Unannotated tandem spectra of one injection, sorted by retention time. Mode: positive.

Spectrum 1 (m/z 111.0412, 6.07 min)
109.5142	27%
99.5313	100%
99.5145	22%
98.5775	8%
98.5123	43%
97.0281	38%
90.5254	27%

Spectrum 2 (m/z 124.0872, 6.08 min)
124.0873	100%
106.9618	14%
97.0274	22%
84.0803	5%

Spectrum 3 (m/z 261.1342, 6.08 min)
261.1313	100%
239.9146	9%
220.1400	9%
218.9813	9%
212.9153	9%
188.1581	6%
165.0717	9%
158.0715	14%
123.1164	10%

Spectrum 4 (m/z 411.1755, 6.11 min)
411.1724	100%
399.0251	19%
393.1903	19%
393.1594	20%
391.2423	22%
344.2238	22%
337.2056	17%
331.2328	26%
331.2045	18%
269.1757	17%
242.0724	17%
241.1429	17%
209.0811	20%
145.1199	16%

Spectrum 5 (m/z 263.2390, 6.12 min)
263.2411	100%
261.1343	37%
245.2309	39%
229.8952	38%
220.9563	22%
194.1621	50%
189.1657	24%
149.1365	41%
147.0444	22%
133.1033	28%
97.0668	34%

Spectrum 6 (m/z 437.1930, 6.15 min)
437.1905	100%
420.1775	9%
419.1777	27%
401.1605	10%
396.4305	9%
396.3338	10%
383.1558	21%
380.8671	10%
376.2451	9%
375.2449	18%
261.1732	13%
259.1549	11%
233.9054	9%
205.9181	10%

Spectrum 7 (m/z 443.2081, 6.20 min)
443.2068	100%
437.1900	42%
423.1753	11%
420.1959	10%
419.1755	14%
417.1762	12%
404.3301	11%
401.1677	15%
364.3196	9%
363.3117	10%
336.8248	8%
295.0170	13%
267.1255	13%
134.0971	8%

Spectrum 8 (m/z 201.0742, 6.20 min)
201.0723	100%
179.0312	24%
171.0440	19%
159.9509	27%
142.9613	14%
120.0822	9%

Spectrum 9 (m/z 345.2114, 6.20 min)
345.2117	93%
328.1796	32%
327.8322	10%
327.1994	100%
278.9067	26%
273.1559	18%
271.0894	22%
263.1263	16%
261.2214	26%
167.1036	21%
159.0061	30%
151.0965	22%
112.0739	12%
107.0515	26%

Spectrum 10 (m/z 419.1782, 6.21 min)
419.1836	100%
417.2592	16%
402.1595	11%
401.1589	19%
383.1530	31%
365.1565	12%
342.2741	29%
341.2645	64%
317.0051	11%
286.3529	12%
282.2787	20%
259.0036	11%
256.8781	10%
207.1148	14%

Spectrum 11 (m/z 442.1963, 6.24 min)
439.1960	20%
437.1923	27%
434.0245	18%
419.1803	27%
401.1711	21%
383.1553	23%
364.3145	33%
363.3521	18%
363.3117	100%
353.8535	24%
343.3342	27%
277.0044	21%
195.1264	19%
117.0911	16%

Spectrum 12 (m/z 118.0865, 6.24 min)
118.0835	100%
118.0288	13%

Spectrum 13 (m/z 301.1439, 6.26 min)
283.1728	90%
257.1427	57%
257.0256	68%
212.0940	58%
194.0729	100%
103.0772	94%
89.0606	71%

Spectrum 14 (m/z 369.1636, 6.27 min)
369.1631	100%
367.3080	17%
351.1801	16%
349.1810	23%
324.3783	19%
308.8662	20%
283.2665	75%
262.2454	17%
238.9158	17%
219.0956	23%
190.9555	22%
154.9366	17%
136.9280	18%
111.1168	21%

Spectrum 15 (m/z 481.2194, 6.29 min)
481.2206	100%
419.2691	29%
401.2595	10%
399.3362	11%
376.2412	11%
375.2380	24%
369.1689	11%
345.2485	10%
331.2194	19%
269.1845	10%
258.1590	13%
251.0810	15%
241.1472	13%
225.1558	9%

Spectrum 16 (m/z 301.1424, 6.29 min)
301.1464	100%
293.1703	12%
281.8963	16%
281.2495	14%
270.9215	17%
257.1374	15%
256.9082	8%
213.9725	16%
204.9201	21%
199.1662	13%
190.9319	18%
133.0932	19%
91.0320	17%

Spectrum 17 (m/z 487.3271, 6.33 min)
487.3253	100%
485.2823	2%
464.7314	2%
455.9478	2%
408.3379	8%
407.3367	14%
399.2878	2%
337.2346	2%
310.3163	2%
301.2616	2%
296.3660	2%
239.1485	2%
233.0730	2%
133.1012	2%

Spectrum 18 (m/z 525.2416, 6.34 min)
525.2428	100%
509.3876	9%
461.7966	6%
445.2881	32%
419.2694	15%
375.2411	7%
331.2206	7%
328.3530	8%
314.3766	6%
279.1927	6%
232.0503	7%
227.2017	14%
133.0878	15%
89.0575	6%

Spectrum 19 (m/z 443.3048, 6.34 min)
441.2973	44%
441.2377	43%
440.1863	48%
430.8508	37%
426.0467	50%
425.6776	41%
419.1808	47%
348.8858	52%
337.7057	42%
327.9851	37%
284.2100	36%
255.9741	56%
220.9719	100%
113.1279	42%

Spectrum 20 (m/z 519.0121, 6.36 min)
517.3779	35%
511.0062	40%
508.0214	36%
507.4976	100%
504.5220	33%
498.5031	50%
497.2021	26%
471.9455	32%
453.9519	29%
451.5198	29%
435.8387	31%
395.4806	32%
323.0800	25%
250.9029	28%

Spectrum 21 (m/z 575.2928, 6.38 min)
575.2856	100%
573.2642	14%
455.3323	14%
432.0064	9%
392.8560	9%
381.1837	7%
305.1553	8%
283.2650	10%
281.2486	17%
253.2163	18%
241.2153	10%
231.0633	9%
139.0529	10%
89.0590	9%

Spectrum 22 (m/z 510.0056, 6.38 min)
507.4972	100%
506.8235	27%
500.9334	26%
498.9898	23%
491.2655	21%
460.9904	20%
429.3213	78%
389.8570	25%
335.1901	23%
267.1688	18%
173.1542	19%
133.0892	24%
93.0171	22%
89.0575	29%

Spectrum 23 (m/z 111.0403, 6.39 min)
106.0133	73%
100.0831	23%
100.0360	88%
97.0297	67%
88.0235	100%
84.9455	67%
74.9756	81%

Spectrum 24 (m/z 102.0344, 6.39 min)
88.1010	6%
88.0234	100%
84.9604	22%

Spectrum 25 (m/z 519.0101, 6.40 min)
517.3780	51%
507.9899	55%
507.4929	100%
498.4842	42%
497.9786	29%
482.3936	31%
454.9351	37%
416.7719	40%
399.8625	28%
387.2323	32%
350.8651	29%
294.3601	40%
229.9227	32%
166.0942	39%

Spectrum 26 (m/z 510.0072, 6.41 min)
508.4280	42%
508.3374	44%
507.5010	100%
507.3472	27%
464.5304	37%
454.8218	40%
451.4986	39%
290.9091	37%
241.2121	41%
230.1458	27%
223.9782	39%
133.1289	29%
119.0731	28%
95.0855	39%

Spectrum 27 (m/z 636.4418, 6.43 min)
636.4413	100%
634.4784	18%
633.4343	19%
556.4520	15%
539.4105	19%
500.3105	11%
371.2252	12%
281.2464	21%
269.2486	14%
221.1428	11%
191.1816	11%
134.0914	12%
133.0863	18%
101.0600	13%

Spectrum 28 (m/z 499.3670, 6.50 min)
499.3647	100%
497.3570	47%
497.3128	77%
490.2160	61%
424.2758	43%
345.2294	52%
291.0320	57%
287.1702	46%
266.9666	47%
251.1166	54%
221.1380	55%
166.0911	46%
133.0845	90%
97.1031	61%

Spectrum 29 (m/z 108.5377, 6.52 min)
99.5317	30%
98.5138	100%
94.7297	25%
90.5228	13%

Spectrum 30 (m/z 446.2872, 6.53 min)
446.2880	100%
444.2791	18%
443.7784	13%
435.2981	10%
418.9685	10%
398.8571	10%
333.1915	8%
233.0801	9%
232.1322	8%
231.0236	9%
230.9232	12%
161.0663	10%
133.0866	11%
97.0979	10%

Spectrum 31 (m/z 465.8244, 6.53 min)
457.2885	43%
421.4901	46%
414.7741	63%
394.0396	59%
350.1559	62%
294.2120	57%
291.0381	58%
289.1598	54%
247.0845	43%
233.0670	67%
210.1199	81%
177.1166	100%
101.0613	51%
89.0600	59%

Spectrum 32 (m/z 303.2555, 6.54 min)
303.2578	69%
286.2390	12%
285.2382	83%
285.0471	26%
278.9077	35%
264.2137	35%
263.2034	28%
263.0730	30%
211.2049	100%
193.2014	22%
137.1341	28%
123.1345	29%
109.0981	28%
75.0630	19%

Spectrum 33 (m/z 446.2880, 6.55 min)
446.2891	100%
430.2991	13%
412.8694	14%
406.9067	13%
374.8037	18%
349.3602	17%
341.2093	14%
276.2029	14%
267.2735	18%
253.2102	17%
252.0905	14%
241.1235	17%
161.9839	14%
135.1041	17%

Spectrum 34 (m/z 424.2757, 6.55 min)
424.2723	100%
421.7908	17%
401.2154	11%
338.1753	11%
325.2217	10%
324.3596	10%
324.3225	23%
292.2083	9%
217.2043	12%
217.1031	15%
191.1078	10%
177.1115	11%
175.0968	13%
133.0909	9%

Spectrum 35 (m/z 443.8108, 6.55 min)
443.8094	79%
441.3146	92%
437.1949	100%
435.2927	54%
427.9789	52%
426.8673	81%
423.3908	67%
396.8420	54%
375.9481	99%
357.2423	50%
354.9141	53%
133.0836	50%
89.0581	90%
83.0846	70%

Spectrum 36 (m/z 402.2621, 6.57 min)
402.2580	100%
400.7511	13%
400.3197	13%
400.2436	17%
392.0233	12%
385.2111	10%
377.2145	14%
367.3143	11%
347.3965	11%
325.2721	16%
188.1249	11%
177.1129	11%
133.0856	13%
89.0539	13%

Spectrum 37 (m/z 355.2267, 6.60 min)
355.2239	100%
351.0520	9%
349.3184	7%
347.1522	10%
339.3783	8%
333.2293	9%
331.3089	7%
299.0944	8%
255.2521	8%
249.8855	8%
236.9145	8%
233.0688	8%
189.0440	7%
161.0651	11%

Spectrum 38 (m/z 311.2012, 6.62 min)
311.1993	100%
300.8958	14%
289.1876	9%
281.8961	10%
277.0059	8%
270.8899	10%
269.9251	8%
266.9866	11%
262.1771	7%
258.8624	7%
251.0787	8%
233.0697	15%
199.1457	6%
183.0785	14%

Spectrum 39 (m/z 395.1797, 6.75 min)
395.1793	68%
393.2072	100%
367.2090	30%
348.3227	69%
347.9166	31%
333.2310	44%
315.2355	37%
305.0753	40%
287.1850	68%
285.2048	40%
249.1477	42%
197.0380	35%
180.0685	32%
136.1198	40%

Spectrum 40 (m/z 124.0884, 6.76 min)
124.0879	100%
124.0411	12%
123.9649	10%
123.0862	8%

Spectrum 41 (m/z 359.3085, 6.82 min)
359.3124	100%
334.7087	33%
316.2965	27%
314.2058	31%
309.9037	27%
299.2729	36%
249.1173	37%
203.1784	54%
191.1689	25%
163.0729	24%
161.1433	39%
159.1179	29%
150.1351	33%
133.1028	29%

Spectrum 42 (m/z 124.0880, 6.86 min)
124.0885	100%
120.9767	18%

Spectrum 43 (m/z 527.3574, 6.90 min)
527.3582	100%
460.1736	6%
433.2012	7%
339.2500	7%
327.1988	7%
283.1732	6%
273.1351	7%
270.2475	6%
269.2485	11%
266.8521	7%
255.2424	7%
240.1140	6%
109.1008	6%
89.0587	8%

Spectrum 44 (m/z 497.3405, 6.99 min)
497.3366	100%
481.3437	4%
480.9119	3%
480.3307	6%
479.3235	35%
427.2125	3%
380.8610	3%
257.2362	3%
256.2443	4%
255.2326	5%
175.1024	2%
163.1517	3%
121.0423	3%
95.0837	7%

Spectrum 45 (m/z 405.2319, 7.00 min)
403.1290	16%
389.1923	18%
384.6718	27%
366.1732	19%
360.8419	18%
343.1390	14%
329.1932	11%
326.8688	16%
326.2756	100%
325.2726	99%
307.2279	19%
275.1524	16%
270.8364	13%
195.1191	20%

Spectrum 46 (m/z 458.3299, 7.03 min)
458.3256	100%
456.3330	4%
439.2085	5%
419.0749	6%
338.1109	5%
262.8768	5%
250.1422	5%
245.1758	6%
237.2179	7%
233.1540	11%
203.1760	4%
175.0759	5%
95.1074	6%
81.0703	5%

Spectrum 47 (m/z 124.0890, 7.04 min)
124.1193	17%
124.0868	100%

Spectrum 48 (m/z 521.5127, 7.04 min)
507.4973	84%
427.2768	39%
331.1199	43%
321.1375	44%
295.1695	43%
283.2673	58%
281.2435	46%
195.0324	57%
177.1124	100%
168.1048	58%
157.0946	42%
146.0901	43%
143.1051	47%
91.0681	38%

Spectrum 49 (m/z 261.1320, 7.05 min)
261.1342	100%
233.9315	6%
191.1195	11%

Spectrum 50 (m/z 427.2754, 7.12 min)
425.2257	7%
407.3301	6%
407.2073	6%
360.8500	6%
348.3189	17%
347.3161	100%
346.8691	6%
343.8436	8%
314.8357	8%
284.8583	7%
188.0106	7%
152.0995	9%
151.1003	26%
133.0850	13%

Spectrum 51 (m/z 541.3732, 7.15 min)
541.3716	100%
507.5090	3%
353.2232	3%
309.2766	3%
284.2589	3%
283.2672	15%
281.1974	3%
239.2549	3%
233.0683	3%
218.0954	3%
199.0860	3%
177.1138	4%
133.0861	5%
101.0575	3%

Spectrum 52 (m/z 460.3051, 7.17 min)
460.3049	100%
458.7950	16%
458.3301	34%
457.7864	30%
457.3150	27%
457.2852	33%
444.3253	13%
330.2336	12%
328.3064	10%
316.8173	10%
309.2223	11%
286.2637	14%
166.0876	12%
139.0502	11%

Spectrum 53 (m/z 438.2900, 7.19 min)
438.2896	100%
435.7872	6%
435.2891	10%
423.3799	6%
414.2753	8%
407.8246	7%
399.3324	6%
381.3264	7%
379.2735	8%
321.0358	8%
220.1792	6%
177.1178	6%
99.1198	6%
97.1001	6%

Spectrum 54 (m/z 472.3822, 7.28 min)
472.3767	100%
416.3142	8%
404.3101	13%
392.3553	10%
347.3087	9%
323.8530	7%
295.1819	8%
292.1832	7%
268.2059	8%
254.1706	15%
240.1565	11%
192.1454	8%
150.1398	8%
123.1166	8%

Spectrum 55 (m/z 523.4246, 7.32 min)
523.4262	91%
507.5002	15%
507.3921	35%
329.3018	23%
328.2062	18%
327.2012	64%
285.2828	25%
283.1770	18%
270.2533	17%
269.2479	84%
239.1480	19%
177.1115	100%
133.0880	63%
89.0613	43%

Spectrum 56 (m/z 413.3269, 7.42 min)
413.3301	100%
411.3177	21%
394.3347	18%
387.8391	10%
379.4040	24%
360.8521	18%
352.8314	17%
348.7911	12%
338.8671	17%
330.9224	15%
286.2833	12%
210.9866	11%
147.0800	22%
119.0858	30%

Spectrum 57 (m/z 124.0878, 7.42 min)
124.0864	100%
107.0572	8%

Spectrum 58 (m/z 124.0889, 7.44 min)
124.4184	5%
124.3030	3%
124.0873	100%
124.0371	11%

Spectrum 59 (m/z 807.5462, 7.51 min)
807.5487	100%
805.5013	9%
804.5623	4%
784.7881	5%
759.4777	4%
738.1789	7%
730.6638	5%
387.3591	4%
311.2972	5%
309.2873	6%
265.2517	4%
253.1562	6%
133.0810	6%
107.0750	6%

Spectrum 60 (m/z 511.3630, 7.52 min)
511.3600	100%
509.4464	8%
509.3632	18%
508.0135	8%
498.6579	8%
494.4026	12%
464.8106	10%
353.3167	10%
343.6852	9%
339.2847	8%
327.2023	9%
311.3073	7%
256.1666	7%
97.0991	10%

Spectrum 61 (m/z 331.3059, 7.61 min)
331.3028	100%
322.2845	17%
314.3006	21%
314.1991	30%
313.1995	35%
306.8788	28%
296.2004	20%
295.1879	34%
239.2475	25%
239.1681	22%

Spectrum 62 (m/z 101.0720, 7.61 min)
101.0714	100%
99.5302	26%
88.0213	42%

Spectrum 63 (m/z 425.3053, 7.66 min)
425.3031	74%
406.3683	27%
405.2614	40%
378.3770	100%
352.8586	33%
341.9741	33%
327.2854	30%
289.8730	28%
235.1808	39%
205.0527	46%
190.1185	40%
149.0515	33%
127.1480	28%
96.0876	43%

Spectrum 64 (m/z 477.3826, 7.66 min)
475.3784	19%
472.7543	16%
448.2896	25%
392.1667	19%
383.1762	15%
357.7080	17%
322.7070	23%
312.3199	16%
307.0872	19%
284.2603	17%
283.2636	100%
256.2166	14%
249.8001	16%
149.1376	23%

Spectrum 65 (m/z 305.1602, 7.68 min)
305.1594	100%
263.1600	24%
259.8982	10%
258.1550	25%
199.1076	6%
182.9823	11%
158.9754	12%
83.0434	16%

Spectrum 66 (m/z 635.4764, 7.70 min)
635.4789	11%
633.8760	6%
633.4946	5%
633.4611	5%
632.4388	6%
481.2647	5%
411.9189	6%
366.3472	5%
323.2986	5%
310.2858	15%
309.2797	100%
297.2769	6%
177.1125	10%
176.1023	5%

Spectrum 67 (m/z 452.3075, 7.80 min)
452.3065	100%
450.3662	33%
377.2650	26%
319.8511	27%
311.2923	23%
307.2655	27%
232.0043	36%
187.0576	27%
89.0562	27%

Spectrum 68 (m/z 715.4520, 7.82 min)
715.4534	100%
713.4811	38%
712.5312	53%
638.6294	45%
498.1131	25%
441.2982	26%
433.2341	26%
379.3500	29%
366.3470	24%
312.2946	25%
310.2842	37%
285.0908	34%
196.1288	27%
133.0849	45%

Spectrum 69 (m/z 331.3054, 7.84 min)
331.3016	100%
329.1975	27%
314.9912	8%
313.7535	8%
313.0811	26%
311.8745	14%
308.0928	26%
306.8683	7%
290.8378	24%
149.0606	26%
117.0713	61%

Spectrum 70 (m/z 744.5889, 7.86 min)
744.5864	100%
742.5748	12%
721.1749	13%
545.3987	9%
496.8130	10%
447.3068	10%
383.7601	14%
379.2309	9%
313.3134	10%
311.2897	15%
309.2837	9%
309.1912	9%
302.2028	12%
196.0506	10%

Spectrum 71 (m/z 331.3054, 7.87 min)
331.3015	100%
308.9005	22%
302.8434	31%
294.8656	21%
291.8634	27%
239.2378	43%
230.9332	38%
208.0552	35%

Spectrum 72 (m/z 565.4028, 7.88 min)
565.3986	100%
562.4871	5%
561.8724	5%
548.3900	19%
547.3881	34%
546.6565	8%
475.2278	5%
393.2484	5%
383.2803	5%
377.2161	5%
309.2833	10%
207.0949	7%
95.0838	7%
93.0664	6%

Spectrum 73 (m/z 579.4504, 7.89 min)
579.4457	22%
563.9380	4%
531.9531	5%
473.3784	16%
429.3554	5%
373.3199	4%
313.1775	6%
312.2984	25%
311.2935	100%
297.2790	13%
251.0749	4%
240.1178	5%
133.0908	10%
123.0826	4%

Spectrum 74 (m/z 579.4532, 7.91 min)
579.4515	17%
561.2430	5%
549.8541	4%
474.3982	5%
473.3830	10%
443.3694	5%
429.3655	5%
422.2391	5%
312.2979	14%
311.2968	100%
283.2603	5%
181.9193	5%
133.0873	11%
109.0994	6%

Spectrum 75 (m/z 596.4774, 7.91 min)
580.4630	20%
579.4351	31%
371.2216	27%
327.2008	17%
313.3094	60%
312.2995	48%
311.2917	100%
297.2781	28%
215.1361	19%
177.1116	26%
161.0496	22%
133.0879	17%
128.1492	20%
85.1041	19%

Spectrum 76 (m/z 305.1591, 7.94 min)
305.1586	100%
303.2235	11%
285.2755	8%
281.9043	8%
263.9017	11%
136.9498	11%
136.1193	13%
115.0748	8%

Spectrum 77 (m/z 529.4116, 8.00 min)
529.4064	100%
527.3864	21%
527.3137	2%
526.7266	3%
526.3880	7%
499.3562	2%
499.2084	3%
466.2563	3%
444.7217	4%
427.1970	3%
363.2380	3%
287.0918	3%
238.1335	3%
184.0324	3%

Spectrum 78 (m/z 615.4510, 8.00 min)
615.4503	100%
613.2892	3%
612.2835	3%
569.3024	3%
502.3205	4%
491.7271	4%
480.7437	5%
379.2810	3%
327.2077	3%
296.8791	3%
285.2408	3%
209.1320	3%
162.9015	3%
89.0615	6%

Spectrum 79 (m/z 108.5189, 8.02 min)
108.5159	100%
100.0123	74%
99.5095	72%

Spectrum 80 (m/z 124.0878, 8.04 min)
124.0875	100%
83.0599	5%

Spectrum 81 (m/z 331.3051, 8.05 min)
331.3039	100%
309.2553	17%
273.0545	22%
270.8497	13%
240.8535	13%
162.9034	19%
149.0599	15%
145.1108	13%
117.0758	19%
95.0167	11%

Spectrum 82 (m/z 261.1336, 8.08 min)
261.1312	100%
234.0954	9%
224.9002	6%
201.1228	10%

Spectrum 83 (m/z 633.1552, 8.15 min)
633.1489	100%
631.4689	5%
631.4199	8%
631.0231	4%
619.7341	3%
615.5087	3%
379.3754	4%
373.1255	4%
373.1004	4%
372.8286	4%
325.3060	3%
325.0567	3%
311.2973	5%
178.1308	4%

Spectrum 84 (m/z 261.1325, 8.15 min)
261.1311	100%
259.2524	3%
237.8961	8%

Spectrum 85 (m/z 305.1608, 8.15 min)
305.1585	100%
286.8382	7%
281.9003	9%
280.9168	6%
262.1566	7%
261.8979	9%
258.8736	6%

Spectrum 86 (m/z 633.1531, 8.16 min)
633.1537	100%
631.4771	8%
631.4190	11%
615.5018	4%
596.4376	4%
595.3611	4%
448.1125	4%
414.3321	5%
371.1056	5%
350.8944	5%
301.2260	5%
264.9326	5%
242.0864	5%
89.0610	5%

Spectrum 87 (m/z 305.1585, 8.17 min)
305.1545	100%
303.2883	8%
303.1814	8%
303.1394	13%
285.2805	17%
281.8863	13%
244.8839	14%
217.8925	10%
115.0783	13%
111.1190	12%
87.9364	8%

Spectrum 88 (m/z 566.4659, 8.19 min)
563.4728	5%
563.3774	5%
560.6797	5%
549.4432	8%
543.3091	5%
526.9854	5%
520.1218	4%
383.2870	5%
338.8144	5%
313.2950	4%
312.2952	38%
311.2938	100%
310.3101	5%
127.0798	7%

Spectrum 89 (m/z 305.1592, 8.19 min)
303.2854	76%
287.2755	63%
287.1753	19%
285.2947	100%
280.1886	76%
184.9903	42%
80.9480	77%

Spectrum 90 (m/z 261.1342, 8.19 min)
261.1319	100%
255.9050	10%
232.0576	18%
221.2772	4%
215.0552	8%
205.0453	11%
104.9951	12%

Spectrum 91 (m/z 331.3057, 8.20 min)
331.3052	100%
312.9097	23%
311.8736	20%
311.3127	29%
304.8271	15%
293.8634	11%
283.3198	10%
162.9040	19%
160.9852	8%
123.1183	18%

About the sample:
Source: Homo sapiens
Acquired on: maXis
Sample: extract: ethanol-water 1:1; method: C18 reverse phase, ESI positive, maXis; clinical group: healthy; material: facial skin swab
Data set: Shiseido skin samples
